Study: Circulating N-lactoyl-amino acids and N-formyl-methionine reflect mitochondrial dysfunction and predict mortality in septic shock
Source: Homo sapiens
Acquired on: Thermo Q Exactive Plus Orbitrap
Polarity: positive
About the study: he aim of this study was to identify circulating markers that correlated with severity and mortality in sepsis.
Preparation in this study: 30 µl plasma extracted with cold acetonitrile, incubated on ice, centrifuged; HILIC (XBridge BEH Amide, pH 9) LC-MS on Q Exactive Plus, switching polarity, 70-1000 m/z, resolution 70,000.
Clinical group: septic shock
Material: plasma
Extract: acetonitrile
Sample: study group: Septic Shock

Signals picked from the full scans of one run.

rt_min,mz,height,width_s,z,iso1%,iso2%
5.02,100.112,5.2e5,10,-,-,-
5.02,230.152,3.8e5,6,-,-,-
5.02,410.063,2.1e5,5,-,-,-
5.04,252.115,1.2e6,5,-,-,-
5.04,204.222,3.3e5,9,-,-,-
5.04,295.000,2.1e5,9,-,-,-
5.04,189.087,2.1e5,6,-,-,-
5.06,265.104,1.3e6,5,-,-,-
5.06,233.063,1.3e6,6,-,-,-
5.06,211.068,1.1e6,5,-,-,-
5.06,230.133,8.2e5,7,-,-,-
5.06,212.103,7.6e5,6,-,-,-
5.06,175.108,6.8e5,7,-,-,-
5.06,162.112,6.6e5,6,-,-,-
5.06,196.069,6.5e5,7,-,-,-
5.06,95.060,6.4e5,10,-,-,-
5.06,255.095,5.3e5,5,-,-,-
5.06,227.063,3.7e5,6,-,-,-
5.06,134.091,2.9e5,5,-,-,-
5.06,307.064,2.8e5,6,-,-,-
5.06,446.171,2.0e5,5,-,-,-
5.06,300.087,2.0e5,5,-,-,-
5.06,233.113,1.7e5,7,-,-,-
5.08,224.112,1.3e6,12,-,-,-
5.08,160.108,9.6e5,5,-,-,-
5.08,158.092,8.6e5,6,-,-,-
5.08,303.191,6.0e5,8,-,-,-
5.08,118.122,5.5e5,23,-,-,-
5.08,503.113,5.4e5,8,1,24,-
5.08,157.097,4.5e5,8,-,-,-
5.08,221.063,3.9e5,12,-,-,-
5.08,924.856,3.9e5,7,-,-,-
5.08,97.076,3.9e5,6,-,-,-
5.08,318.181,3.6e5,15,-,-,-
5.08,433.236,3.5e5,6,-,-,-
5.08,311.146,3.4e5,5,-,-,-
5.08,288.084,3.4e5,3,-,-,-
5.08,145.097,2.9e5,8,-,-,-
5.08,168.102,2.8e5,6,-,-,-
5.08,242.113,2.7e5,5,-,-,-
5.08,395.156,2.6e5,10,-,-,-
5.08,359.124,2.6e5,6,-,-,-
5.08,284.149,2.5e5,6,-,-,-
5.08,815.814,2.4e5,10,-,-,-
5.08,131.081,2.4e5,8,-,-,-
5.08,344.158,2.2e5,6,-,-,-
5.08,98.060,2.2e5,12,-,-,-
5.08,227.083,2.1e5,12,-,-,-
5.08,169.058,2.1e5,6,-,-,-
5.08,136.037,2.0e5,7,-,-,-
5.08,124.043,1.7e5,6,-,-,-
5.08,149.999,1.6e5,13,-,-,-
5.08,163.977,1.3e5,10,-,-,-
5.10,799.842,1.2e6,13,1,27,-
5.10,114.055,1.1e6,13,-,-,-
5.10,389.135,8.5e5,12,-,-,-
5.10,219.026,7.9e5,13,-,-,-
5.10,383.115,5.1e5,13,1,27,-
5.10,663.299,4.5e5,12,1,39,-
5.10,374.035,3.2e5,10,-,-,-
5.10,219.047,2.3e5,5,-,-,-
5.10,396.126,2.1e5,10,-,-,-
5.10,126.091,2.0e5,17,-,-,-
5.10,403.141,1.9e5,12,-,-,-
5.10,177.087,1.9e5,6,-,-,-
5.10,329.157,1.9e5,6,-,-,-
5.10,979.904,1.8e5,10,-,-,-
5.10,488.178,1.7e5,5,-,-,-
5.10,430.161,1.7e5,13,-,-,-
5.10,424.190,1.7e5,9,-,-,-
5.10,359.134,1.6e5,6,-,-,-
5.10,466.197,1.2e5,6,-,-,-
5.10,187.109,1.2e5,6,-,-,-
5.12,117.068,1.0e6,7,-,-,-
5.12,179.043,6.9e5,6,-,-,-
5.12,259.086,5.1e5,9,-,-,-
5.12,243.095,5.0e5,6,-,-,-
5.12,240.095,3.8e5,6,-,-,-
5.12,368.206,2.7e5,6,-,-,-
5.12,139.050,2.7e5,5,-,-,-
5.12,261.088,2.7e5,12,-,-,-
5.12,468.249,1.9e5,15,-,-,-
5.12,795.890,1.7e5,12,-,-,-
5.12,128.082,1.5e5,14,-,-,-
5.12,758.568,9.4e4,18,-,-,-
5.12,418.024,9.4e4,7,-,-,-
5.12,103.050,8.2e4,14,-,-,-
5.14,155.043,1.2e6,6,-,-,-
5.14,197.053,5.8e5,12,-,-,-
5.14,236.095,2.9e5,6,-,-,-
5.14,145.108,2.8e5,9,-,-,-
5.14,126.055,2.0e5,8,-,-,-
5.14,158.058,2.0e5,10,-,-,-
5.14,142.063,1.8e5,6,-,-,-
5.14,160.043,1.3e5,5,-,-,-
5.14,592.319,1.2e5,10,-,-,-
5.16,316.107,1.2e6,6,-,-,-
5.16,90.055,1.1e6,7,-,-,-
5.16,204.087,9.6e5,6,1,10,-
5.16,334.093,8.7e5,7,-,-,-
